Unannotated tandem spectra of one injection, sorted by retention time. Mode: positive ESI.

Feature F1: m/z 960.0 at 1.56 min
101.0 (10) / 102.0 (8) / 179.0 (8) / 201.9 (7) / 350.9 (7) / 437.9 (9) / 477.1 (8) / 676.2 (7) / 683.7 (7) / 689.7 (8) / 800.3 (8) / 835.7 (7) / 850.9 (8) / 853.4 (7) / 881.7 (7) / 923.0 (8) / 960.0 (100) / 960.1 (9)

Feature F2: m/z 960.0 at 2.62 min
304.7 (9) / 355.2 (10) / 744.9 (10) / 766.9 (7) / 779.3 (7) / 829.8 (9) / 837.7 (8) / 841.0 (9) / 849.5 (10) / 852.2 (9) / 855.9 (9) / 861.8 (7) / 879.0 (10) / 881.7 (9) / 915.3 (8) / 960.0 (100)

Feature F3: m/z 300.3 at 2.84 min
53.6 (4) / 125.1 (5) / 140.1 (7) / 141.1 (5) / 163.0 (5) / 165.1 (5) / 171.1 (5) / 181.0 (5) / 207.7 (5) / 209.1 (5) / 211.1 (5) / 235.2 (5) / 243.9 (5) / 258.2 (5) / 261.6 (5) / 263.7 (7) / 264.2 (5) / 274.1 (6) / 275.1 (5) / 284.2 (5) / 292.3 (5) / 300.3 (100)

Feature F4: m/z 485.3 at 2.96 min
227.0 (41) / 278.0 (48) / 319.6 (37) / 334.9 (36) / 338.3 (38) / 358.6 (42) / 378.4 (40) / 380.6 (38) / 388.2 (45) / 388.9 (43) / 409.0 (36) / 413.3 (100) / 422.0 (37) / 429.1 (40) / 431.3 (37) / 433.1 (36) / 437.1 (46) / 462.0 (36) / 466.3 (58) / 467.3 (41) / 467.7 (56) / 485.3 (44)

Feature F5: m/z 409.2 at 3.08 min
121.4 (8) / 135.1 (8) / 166.1 (11) / 178.0 (8) / 209.1 (11) / 217.1 (8) / 239.9 (10) / 292.9 (12) / 312.4 (10) / 313.0 (8) / 323.9 (8) / 326.9 (8) / 329.8 (9) / 335.2 (10) / 356.6 (12) / 376.2 (9) / 376.9 (8) / 390.2 (10) / 391.2 (14) / 407.2 (13) / 409.2 (100) / 409.3 (8)

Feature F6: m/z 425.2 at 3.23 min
106.6 (9) / 137.1 (10) / 167.1 (10) / 237.1 (20) / 238.1 (11) / 246.9 (9) / 250.1 (14) / 282.5 (9) / 285.9 (10) / 288.9 (12) / 291.2 (9) / 310.9 (9) / 323.9 (9) / 334.6 (10) / 347.2 (10) / 351.2 (12) / 379.2 (41) / 381.2 (9) / 392.2 (10) / 394.1 (9) / 423.2 (13) / 425.2 (100)

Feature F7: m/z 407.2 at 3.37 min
144.0 (7) / 162.9 (8) / 163.0 (7) / 172.0 (10) / 181.1 (8) / 197.0 (8) / 201.1 (9) / 205.1 (8) / 265.1 (9) / 266.1 (9) / 281.1 (8) / 292.9 (9) / 305.1 (7) / 311.1 (12) / 326.2 (7) / 330.1 (8) / 339.2 (7) / 352.9 (8) / 364.8 (9) / 385.1 (7) / 389.2 (7) / 407.2 (100)

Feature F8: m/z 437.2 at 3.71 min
170.1 (6) / 171.5 (5) / 207.1 (5) / 223.1 (9) / 251.1 (9) / 251.1 (5) / 251.2 (5) / 263.2 (5) / 291.1 (5) / 294.9 (5) / 300.9 (5) / 327.9 (6) / 342.8 (5) / 361.0 (5) / 364.2 (10) / 368.4 (5) / 384.0 (7) / 393.2 (10) / 396.4 (7) / 435.2 (5) / 437.0 (5) / 437.2 (100)

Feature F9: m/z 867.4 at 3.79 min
159.0 (5) / 188.6 (3) / 227.0 (4) / 321.0 (3) / 407.2 (4) / 437.2 (6) / 452.0 (3) / 453.2 (100) / 453.3 (5) / 454.0 (3) / 454.2 (27) / 455.2 (15) / 456.2 (8) / 456.8 (3) / 465.0 (5) / 671.8 (4) / 694.1 (4) / 724.7 (3) / 771.5 (4) / 784.3 (5) / 808.3 (4) / 823.5 (3)

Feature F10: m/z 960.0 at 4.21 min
134.0 (7) / 174.0 (8) / 299.1 (9) / 350.9 (9) / 360.2 (9) / 461.6 (10) / 499.7 (10) / 552.8 (11) / 590.9 (10) / 605.6 (11) / 632.1 (8) / 657.2 (8) / 828.2 (8) / 830.5 (8) / 831.7 (10) / 837.9 (9) / 838.7 (10) / 851.7 (8) / 860.2 (8) / 880.7 (11) / 902.1 (8) / 960.0 (100)

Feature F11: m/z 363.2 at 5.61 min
81.8 (7) / 82.5 (5) / 135.1 (5) / 159.0 (6) / 177.1 (6) / 189.0 (6) / 191.2 (5) / 219.2 (5) / 226.9 (6) / 239.3 (6) / 284.9 (6) / 287.3 (6) / 287.8 (5) / 303.2 (6) / 309.1 (6) / 313.1 (6) / 315.5 (7) / 316.9 (6) / 340.9 (5) / 361.2 (10) / 363.1 (6) / 363.2 (100)

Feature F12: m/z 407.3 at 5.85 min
144.1 (8) / 155.7 (8) / 203.0 (8) / 225.1 (8) / 235.1 (7) / 272.4 (7) / 298.2 (9) / 305.4 (7) / 330.3 (7) / 337.8 (8) / 339.3 (7) / 340.2 (8) / 362.9 (8) / 364.5 (11) / 372.3 (7) / 372.5 (8) / 405.2 (7) / 405.3 (18) / 405.3 (9) / 406.9 (10) / 407.1 (8) / 407.3 (100)

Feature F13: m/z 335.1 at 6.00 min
134.9 (4) / 135.9 (4) / 159.1 (6) / 164.1 (6) / 234.6 (4) / 239.2 (6) / 256.9 (6) / 259.2 (6) / 263.2 (4) / 269.2 (4) / 273.2 (5) / 275.0 (4) / 292.9 (4) / 303.2 (5) / 311.8 (5) / 313.2 (5) / 322.2 (6) / 333.1 (4) / 333.2 (4) / 335.1 (100) / 335.2 (5) / 335.2 (12)

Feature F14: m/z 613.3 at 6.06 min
55.4 (2) / 143.4 (3) / 188.8 (2) / 192.7 (3) / 226.9 (2) / 301.1 (27) / 302.1 (6) / 334.1 (2) / 335.1 (100) / 336.1 (21) / 337.1 (3) / 406.8 (2) / 456.1 (2) / 499.3 (2)

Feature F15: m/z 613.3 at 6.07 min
290.7 (2) / 301.1 (2) / 301.1 (29) / 302.1 (4) / 303.2 (3) / 319.2 (2) / 335.1 (100) / 336.1 (25) / 566.8 (2)

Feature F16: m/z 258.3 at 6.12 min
65.3 (5) / 73.6 (7) / 102.7 (5) / 108.0 (6) / 113.1 (5) / 124.3 (6) / 134.0 (6) / 135.1 (5) / 145.1 (6) / 153.1 (5) / 175.1 (6) / 179.0 (6) / 180.1 (6) / 185.3 (6) / 204.0 (6) / 215.1 (5) / 216.0 (5) / 223.1 (5) / 233.0 (6) / 256.3 (9) / 256.3 (9) / 258.3 (100)

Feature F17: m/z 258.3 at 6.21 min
103.1 (5) / 113.1 (5) / 128.1 (5) / 129.2 (5) / 131.0 (5) / 168.0 (4) / 169.1 (6) / 175.1 (6) / 185.0 (5) / 189.0 (4) / 197.2 (4) / 201.0 (5) / 207.2 (9) / 216.2 (5) / 218.0 (6) / 221.4 (4) / 232.9 (5) / 235.7 (5) / 239.2 (6) / 256.3 (13) / 256.3 (13) / 258.3 (100)

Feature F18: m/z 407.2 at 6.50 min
86.6 (6) / 163.1 (5) / 223.1 (100) / 225.1 (6) / 267.2 (5) / 294.2 (6) / 299.3 (6) / 304.2 (5) / 305.2 (17) / 309.2 (9) / 312.2 (7) / 320.1 (6) / 327.2 (6) / 353.3 (6) / 357.2 (6) / 364.2 (8) / 364.9 (5) / 369.0 (6) / 378.2 (5) / 386.2 (7) / 404.2 (6) / 407.3 (29)

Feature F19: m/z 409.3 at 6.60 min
141.0 (4) / 223.1 (8) / 224.1 (4) / 266.2 (4) / 294.0 (4) / 297.2 (4) / 305.2 (5) / 306.2 (4) / 321.4 (4) / 331.2 (5) / 340.2 (4) / 349.1 (4) / 366.0 (4) / 368.9 (4) / 371.2 (3) / 377.3 (4) / 405.9 (4) / 407.2 (5) / 407.3 (24) / 409.2 (4) / 409.3 (100) / 409.4 (4)

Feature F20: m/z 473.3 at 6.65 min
145.0 (8) / 201.0 (14) / 210.1 (8) / 213.7 (8) / 274.0 (11) / 275.1 (8) / 277.1 (8) / 295.2 (9) / 301.1 (7) / 302.9 (9) / 330.9 (9) / 348.9 (10) / 360.9 (8) / 409.3 (18) / 410.1 (7) / 421.0 (8) / 426.2 (8) / 427.2 (8) / 442.2 (7) / 471.3 (9) / 471.3 (7) / 473.3 (100)

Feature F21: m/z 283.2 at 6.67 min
93.2 (9) / 157.1 (11) / 165.1 (9) / 172.1 (6) / 189.0 (8) / 199.2 (8) / 202.0 (8) / 204.9 (7) / 219.3 (11) / 221.0 (9) / 225.2 (7) / 232.9 (7) / 242.9 (10) / 251.2 (12) / 255.7 (8) / 256.1 (9) / 258.0 (9) / 258.4 (7) / 259.3 (7) / 268.3 (9) / 269.1 (11) / 283.2 (100)

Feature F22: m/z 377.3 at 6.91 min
112.4 (2) / 121.8 (3) / 173.1 (3) / 183.8 (3) / 190.9 (2) / 229.1 (3) / 240.9 (3) / 258.2 (3) / 264.9 (3) / 283.4 (3) / 290.3 (3) / 297.1 (3) / 301.2 (2) / 312.0 (3) / 324.2 (4) / 332.4 (3) / 365.0 (3) / 374.3 (3) / 375.2 (16) / 375.4 (3) / 377.2 (3) / 377.3 (100)

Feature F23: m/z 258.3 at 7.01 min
107.0 (6) / 133.0 (6) / 137.2 (5) / 162.1 (5) / 169.0 (6) / 176.9 (4) / 179.0 (7) / 181.0 (5) / 189.2 (5) / 190.0 (5) / 202.0 (5) / 210.9 (4) / 210.9 (4) / 215.0 (5) / 220.9 (5) / 233.1 (8) / 240.3 (9) / 256.3 (14) / 256.3 (8) / 258.2 (5) / 258.3 (100) / 258.4 (5)

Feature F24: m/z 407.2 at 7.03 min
221.1 (6) / 224.1 (7) / 246.5 (6) / 247.5 (6) / 251.1 (6) / 255.1 (7) / 263.1 (6) / 303.2 (7) / 305.2 (100) / 306.2 (16) / 307.2 (10) / 317.2 (20) / 319.2 (8) / 347.1 (6) / 348.9 (8) / 349.2 (10) / 363.0 (6) / 376.2 (6) / 386.1 (7) / 387.1 (7) / 405.3 (16) / 407.3 (20)

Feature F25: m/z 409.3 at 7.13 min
108.0 (5) / 216.0 (4) / 239.2 (4) / 250.1 (4) / 264.2 (4) / 301.8 (4) / 302.2 (6) / 305.2 (13) / 305.2 (4) / 306.2 (7) / 310.9 (4) / 317.2 (10) / 349.2 (4) / 359.3 (4) / 371.2 (5) / 372.6 (5) / 402.2 (5) / 406.3 (4) / 407.2 (4) / 407.3 (7) / 409.2 (6) / 409.3 (100)

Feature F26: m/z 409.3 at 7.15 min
98.9 (5) / 124.0 (6) / 140.0 (5) / 163.1 (5) / 207.1 (5) / 209.2 (5) / 223.1 (10) / 224.1 (6) / 237.1 (5) / 265.2 (7) / 292.9 (5) / 305.2 (17) / 306.2 (6) / 317.2 (7) / 318.9 (5) / 343.2 (5) / 343.2 (5) / 350.9 (5) / 354.9 (6) / 377.4 (5) / 389.2 (8) / 409.3 (100)

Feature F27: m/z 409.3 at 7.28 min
74.1 (7) / 79.3 (9) / 205.1 (8) / 207.1 (9) / 207.8 (10) / 209.1 (7) / 219.1 (10) / 223.1 (100) / 224.1 (12) / 243.9 (7) / 253.1 (13) / 267.2 (7) / 305.2 (11) / 315.4 (8) / 352.2 (7) / 371.2 (13) / 378.5 (9) / 387.0 (8) / 406.7 (8) / 407.2 (14) / 409.3 (87) / 409.4 (8)

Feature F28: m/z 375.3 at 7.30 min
137.0 (5) / 174.0 (5) / 176.0 (6) / 177.1 (8) / 221.9 (7) / 243.3 (6) / 263.1 (8) / 266.1 (5) / 267.2 (6) / 290.2 (5) / 295.2 (6) / 307.2 (5) / 311.6 (7) / 332.9 (6) / 333.0 (6) / 335.2 (5) / 343.2 (7) / 346.2 (7) / 348.2 (6) / 373.2 (14) / 375.2 (6) / 375.2 (100)

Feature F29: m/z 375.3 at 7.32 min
128.9 (5) / 193.1 (6) / 201.1 (10) / 220.9 (6) / 243.9 (6) / 258.2 (6) / 277.2 (5) / 278.1 (5) / 288.2 (6) / 293.1 (5) / 297.9 (6) / 307.0 (5) / 313.2 (6) / 317.2 (9) / 337.0 (7) / 344.1 (6) / 344.2 (6) / 347.2 (5) / 355.2 (5) / 373.2 (22) / 373.3 (10) / 375.3 (100)

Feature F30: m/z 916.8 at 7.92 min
178.0 (53) / 227.0 (100) / 270.2 (58) / 288.9 (70) / 304.9 (63) / 356.9 (55) / 430.9 (80) / 444.8 (54) / 496.9 (57) / 501.3 (54) / 576.3 (54) / 577.9 (54) / 778.8 (51) / 782.8 (54) / 783.8 (50) / 784.8 (55) / 790.0 (99) / 790.1 (54) / 802.9 (55) / 843.8 (50) / 885.7 (53) / 893.1 (54)

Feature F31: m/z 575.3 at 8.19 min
153.0 (9) / 251.2 (8) / 261.1 (9) / 288.9 (10) / 292.9 (10) / 355.1 (100) / 356.1 (18) / 357.1 (25) / 437.2 (8) / 441.9 (9) / 444.2 (94) / 445.2 (28) / 445.3 (9) / 446.2 (14) / 447.2 (8) / 462.2 (9) / 464.8 (9) / 465.2 (8) / 529.8 (9) / 558.1 (9) / 575.3 (19) / 575.4 (9)

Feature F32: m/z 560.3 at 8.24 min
138.1 (8) / 181.4 (6) / 184.3 (7) / 243.1 (11) / 262.9 (6) / 288.9 (6) / 304.0 (7) / 339.1 (100) / 340.1 (10) / 341.1 (8) / 345.2 (8) / 350.2 (8) / 352.2 (7) / 357.1 (6) / 386.4 (6) / 397.3 (7) / 413.2 (12) / 428.2 (24) / 429.2 (9) / 430.3 (7) / 528.0 (6) / 560.4 (10)

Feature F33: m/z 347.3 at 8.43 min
112.7 (5) / 133.0 (3) / 161.7 (3) / 174.4 (3) / 189.0 (3) / 247.2 (3) / 259.9 (4) / 261.9 (3) / 267.2 (3) / 271.3 (5) / 274.1 (3) / 286.3 (3) / 291.5 (3) / 292.0 (3) / 293.1 (3) / 303.2 (3) / 305.1 (3) / 333.7 (3) / 345.1 (3) / 345.2 (27) / 347.1 (3) / 347.3 (100)

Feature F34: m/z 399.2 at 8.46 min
116.1 (1) / 142.0 (2) / 145.1 (2) / 161.1 (2) / 173.1 (1) / 176.0 (2) / 201.2 (2) / 241.1 (2) / 252.9 (1) / 275.2 (2) / 286.3 (1) / 299.7 (2) / 310.1 (2) / 316.2 (2) / 357.2 (3) / 369.2 (2) / 373.8 (1) / 382.4 (2) / 385.9 (2) / 387.2 (2) / 397.3 (2) / 399.2 (100)

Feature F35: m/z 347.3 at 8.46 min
121.1 (4) / 138.6 (3) / 190.1 (4) / 202.1 (3) / 224.9 (3) / 249.2 (3) / 286.3 (4) / 305.1 (5) / 308.0 (4) / 328.4 (3) / 345.2 (3) / 345.2 (14) / 347.2 (4) / 347.3 (100)

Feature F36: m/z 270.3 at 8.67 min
61.0 (7) / 116.6 (9) / 124.6 (8) / 126.1 (9) / 159.1 (9) / 177.2 (7) / 206.1 (10) / 229.1 (10) / 251.2 (8) / 270.2 (8) / 270.3 (100)

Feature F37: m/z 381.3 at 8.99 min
82.6 (4) / 106.9 (5) / 109.1 (6) / 135.1 (6) / 142.0 (4) / 170.2 (5) / 193.6 (5) / 227.0 (7) / 239.2 (4) / 246.9 (6) / 264.9 (5) / 266.9 (4) / 297.2 (6) / 314.8 (5) / 316.3 (4) / 343.1 (5) / 365.3 (5) / 378.2 (6) / 379.7 (6) / 381.2 (5) / 381.3 (100) / 381.3 (8)

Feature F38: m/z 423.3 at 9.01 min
113.1 (5) / 156.1 (8) / 195.1 (7) / 218.9 (7) / 229.0 (6) / 245.1 (8) / 265.9 (6) / 279.2 (7) / 288.9 (17) / 290.1 (6) / 301.4 (7) / 331.2 (9) / 337.2 (6) / 353.3 (6) / 357.1 (5) / 367.2 (5) / 388.3 (6) / 406.3 (7) / 421.2 (6) / 423.2 (6) / 423.3 (8) / 423.3 (100)

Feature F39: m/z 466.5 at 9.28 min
152.1 (6) / 188.2 (4) / 242.3 (6) / 242.9 (5) / 287.2 (4) / 292.9 (5) / 334.8 (5) / 357.8 (4) / 389.2 (5) / 401.2 (4) / 425.0 (4) / 449.8 (6) / 463.8 (5) / 466.3 (6) / 466.3 (9) / 466.5 (6) / 466.5 (100) / 466.7 (6) / 466.8 (5) / 466.8 (5)

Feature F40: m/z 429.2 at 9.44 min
53.7 (7) / 101.4 (6) / 107.7 (6) / 112.0 (8) / 113.8 (7) / 136.9 (7) / 157.2 (6) / 159.0 (9) / 171.1 (8) / 172.1 (11) / 218.1 (68) / 218.1 (8) / 219.1 (11) / 220.1 (6) / 222.9 (8) / 227.0 (20) / 310.0 (7) / 324.4 (8) / 384.4 (7) / 427.3 (13) / 427.3 (9) / 429.2 (100)

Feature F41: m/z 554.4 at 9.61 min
161.0 (4) / 177.1 (10) / 184.1 (5) / 194.5 (5) / 227.0 (7) / 282.3 (4) / 298.7 (5) / 315.8 (4) / 343.1 (4) / 392.3 (5) / 397.2 (5) / 399.0 (5) / 465.3 (5) / 467.9 (4) / 486.9 (5) / 543.4 (6) / 543.9 (6) / 551.3 (9) / 551.9 (5) / 552.4 (9) / 554.3 (5) / 554.4 (100)

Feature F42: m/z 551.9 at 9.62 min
134.0 (67) / 169.1 (82) / 179.0 (93) / 208.1 (100) / 221.1 (75) / 231.0 (81) / 283.1 (77) / 302.8 (81) / 331.8 (77) / 335.3 (67) / 357.7 (100) / 430.9 (91) / 446.3 (81) / 451.1 (70) / 518.8 (84) / 519.8 (68) / 543.4 (72) / 543.9 (90) / 549.3 (72) / 551.8 (82) / 551.9 (70) / 552.2 (74)

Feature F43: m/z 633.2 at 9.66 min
159.0 (11) / 184.9 (9) / 227.0 (35) / 252.9 (8) / 262.0 (7) / 324.2 (9) / 345.3 (8) / 362.9 (22) / 363.9 (8) / 372.1 (8) / 387.8 (8) / 430.9 (8) / 453.3 (8) / 484.8 (9) / 564.4 (9) / 584.0 (7) / 590.8 (8) / 598.4 (13) / 631.5 (11) / 633.1 (100) / 633.4 (16) / 633.5 (8)

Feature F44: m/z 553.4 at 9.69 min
118.4 (7) / 166.1 (10) / 202.0 (9) / 216.9 (9) / 260.9 (7) / 273.9 (7) / 352.9 (7) / 389.2 (6) / 397.3 (6) / 426.2 (6) / 438.3 (6) / 442.0 (7) / 550.6 (5) / 550.7 (10) / 551.3 (6) / 551.4 (9) / 551.4 (14) / 551.6 (10) / 553.2 (7) / 553.3 (6) / 553.4 (100)

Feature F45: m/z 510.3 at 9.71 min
155.1 (9) / 194.1 (6) / 229.2 (7) / 257.2 (13) / 262.9 (8) / 294.2 (7) / 308.9 (9) / 326.1 (6) / 373.2 (6) / 385.1 (6) / 385.3 (6) / 395.0 (6) / 409.6 (6) / 463.3 (6) / 490.5 (7) / 499.4 (7) / 507.3 (8) / 508.4 (8) / 508.6 (8) / 510.3 (100) / 510.5 (6) / 510.6 (7)

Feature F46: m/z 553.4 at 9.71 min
135.0 (12) / 210.1 (11) / 227.0 (9) / 237.1 (8) / 257.3 (8) / 282.3 (11) / 283.3 (9) / 320.9 (9) / 353.9 (9) / 366.9 (9) / 420.9 (7) / 543.4 (9) / 544.9 (11) / 550.6 (15) / 551.1 (8) / 551.3 (14) / 551.4 (10) / 553.4 (100) / 553.5 (10)

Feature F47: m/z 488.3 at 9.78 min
108.0 (10) / 133.0 (9) / 146.1 (10) / 148.9 (9) / 215.1 (9) / 243.7 (9) / 254.6 (10) / 288.9 (9) / 313.3 (9) / 357.2 (7) / 373.2 (9) / 375.0 (7) / 375.0 (7) / 413.8 (8) / 419.2 (7) / 422.9 (10) / 443.7 (11) / 446.4 (8) / 477.3 (12) / 483.3 (8) / 485.9 (10) / 488.3 (100)

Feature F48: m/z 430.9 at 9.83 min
107.4 (8) / 135.1 (7) / 151.1 (7) / 159.0 (22) / 224.9 (6) / 227.0 (100) / 290.0 (6) / 293.0 (7) / 294.9 (14) / 312.3 (6) / 320.3 (9) / 320.9 (16) / 330.3 (7) / 330.9 (7) / 347.3 (8) / 349.3 (9) / 387.2 (7) / 391.2 (6) / 428.7 (7) / 429.2 (6) / 429.3 (7) / 431.2 (7)

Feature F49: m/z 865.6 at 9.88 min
159.0 (9) / 216.9 (8) / 226.9 (16) / 294.9 (7) / 309.3 (9) / 310.0 (7) / 321.9 (7) / 410.5 (8) / 432.9 (7) / 458.1 (8) / 465.2 (8) / 523.6 (9) / 559.5 (7) / 593.3 (7) / 659.0 (8) / 662.9 (8) / 703.8 (9) / 721.4 (7) / 770.8 (8) / 861.6 (8) / 862.6 (7) / 865.6 (100)

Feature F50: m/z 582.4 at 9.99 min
159.0 (9) / 214.7 (11) / 227.1 (10) / 238.9 (8) / 240.9 (8) / 242.9 (9) / 243.9 (9) / 253.2 (10) / 254.3 (8) / 310.9 (10) / 447.9 (13) / 448.3 (14) / 448.9 (9) / 466.8 (9) / 548.8 (8) / 553.4 (8) / 554.4 (11) / 571.9 (8) / 579.4 (9) / 582.3 (10) / 582.4 (100) / 582.5 (9)

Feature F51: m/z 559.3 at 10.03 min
173.1 (3) / 203.5 (4) / 212.9 (3) / 221.9 (3) / 326.4 (3) / 345.7 (3) / 351.1 (3) / 354.9 (4) / 355.1 (100) / 356.1 (33) / 357.1 (13) / 358.1 (6) / 388.9 (3) / 442.2 (3) / 444.2 (37) / 445.2 (13) / 445.2 (3) / 446.2 (4) / 526.8 (3) / 559.3 (5) / 559.3 (4) / 559.4 (5)

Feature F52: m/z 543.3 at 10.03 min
135.0 (7) / 227.0 (8) / 232.6 (8) / 235.5 (6) / 239.1 (7) / 243.9 (6) / 269.0 (8) / 282.8 (6) / 334.1 (7) / 338.4 (6) / 339.1 (100) / 339.3 (7) / 340.1 (33) / 347.8 (6) / 428.2 (12) / 429.2 (26) / 446.3 (6) / 469.2 (6) / 510.3 (7) / 540.4 (7) / 543.4 (8) / 543.5 (6)

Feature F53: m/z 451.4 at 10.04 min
137.0 (7) / 224.9 (7) / 244.9 (7) / 259.0 (7) / 301.1 (15) / 328.9 (7) / 339.2 (9) / 344.8 (7) / 387.8 (8) / 413.3 (100) / 414.3 (20) / 427.2 (7) / 440.4 (7) / 451.4 (88)

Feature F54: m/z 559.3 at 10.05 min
355.1 (100) / 356.1 (24) / 357.1 (7) / 358.1 (2) / 444.2 (29) / 445.2 (12) / 446.2 (7) / 559.3 (5)

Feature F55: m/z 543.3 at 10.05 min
81.6 (5) / 127.8 (6) / 135.0 (5) / 159.0 (5) / 226.9 (5) / 243.1 (6) / 259.2 (5) / 304.1 (5) / 318.2 (6) / 319.2 (6) / 336.9 (5) / 339.1 (100) / 340.1 (20) / 371.2 (5) / 388.8 (6) / 428.2 (26) / 429.2 (5) / 510.3 (5) / 510.8 (5) / 543.3 (9) / 543.3 (5) / 543.4 (11)

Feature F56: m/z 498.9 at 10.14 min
62.5 (6) / 70.1 (6) / 184.9 (12) / 227.0 (100) / 228.0 (9) / 294.9 (7) / 313.1 (5) / 320.9 (10) / 362.9 (13) / 365.1 (6) / 385.2 (8) / 413.2 (6) / 427.6 (6) / 430.9 (10) / 495.4 (6) / 495.6 (22) / 495.8 (12) / 496.2 (6) / 496.3 (17) / 496.6 (9) / 497.3 (6) / 497.3 (14)

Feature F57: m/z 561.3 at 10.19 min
146.1 (5) / 179.1 (5) / 220.3 (4) / 288.9 (4) / 319.7 (5) / 320.9 (7) / 355.1 (100) / 355.2 (8) / 356.1 (44) / 356.6 (6) / 357.1 (6) / 422.7 (5) / 425.3 (4) / 444.2 (86) / 445.2 (27) / 446.2 (7) / 447.2 (5) / 558.4 (5) / 559.3 (8) / 559.4 (22) / 561.3 (9) / 561.4 (7)

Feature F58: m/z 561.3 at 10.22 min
159.0 (5) / 220.9 (5) / 257.5 (5) / 288.9 (6) / 289.9 (5) / 355.1 (100) / 356.1 (39) / 357.1 (5) / 362.9 (6) / 397.2 (5) / 444.2 (48) / 445.2 (18) / 446.2 (7) / 447.2 (9) / 500.4 (5) / 525.4 (4) / 558.4 (6) / 559.3 (7) / 559.4 (5) / 559.4 (8) / 561.3 (5) / 561.4 (8)

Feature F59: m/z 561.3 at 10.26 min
78.4 (3) / 177.1 (3) / 288.9 (4) / 355.1 (100) / 356.1 (26) / 357.1 (11) / 358.1 (4) / 363.0 (3) / 376.3 (3) / 444.2 (56) / 445.2 (20) / 446.2 (5) / 521.8 (3) / 540.5 (3) / 557.5 (3) / 558.4 (3) / 558.6 (3) / 559.3 (4) / 559.4 (8) / 561.3 (9) / 561.4 (4) / 561.4 (3)

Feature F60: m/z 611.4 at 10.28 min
192.1 (14) / 201.0 (13) / 243.1 (16) / 252.9 (21) / 277.1 (12) / 294.9 (17) / 306.9 (13) / 339.9 (13) / 372.2 (16) / 388.9 (15) / 405.9 (18) / 430.9 (15) / 434.5 (13) / 473.8 (13) / 480.3 (19) / 569.4 (17) / 575.9 (21) / 582.4 (16) / 599.1 (14) / 608.4 (12) / 609.9 (13) / 611.4 (100)

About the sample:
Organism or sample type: Cyanobacteria
Instrument: maXis
Preparation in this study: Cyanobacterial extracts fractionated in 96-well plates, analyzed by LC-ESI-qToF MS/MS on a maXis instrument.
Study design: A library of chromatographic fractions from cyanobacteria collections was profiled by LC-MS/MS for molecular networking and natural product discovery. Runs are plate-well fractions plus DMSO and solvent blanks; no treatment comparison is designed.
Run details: method: LC-ESI-qToF MS/MS, maXis
Dataset: Cyanobacteria
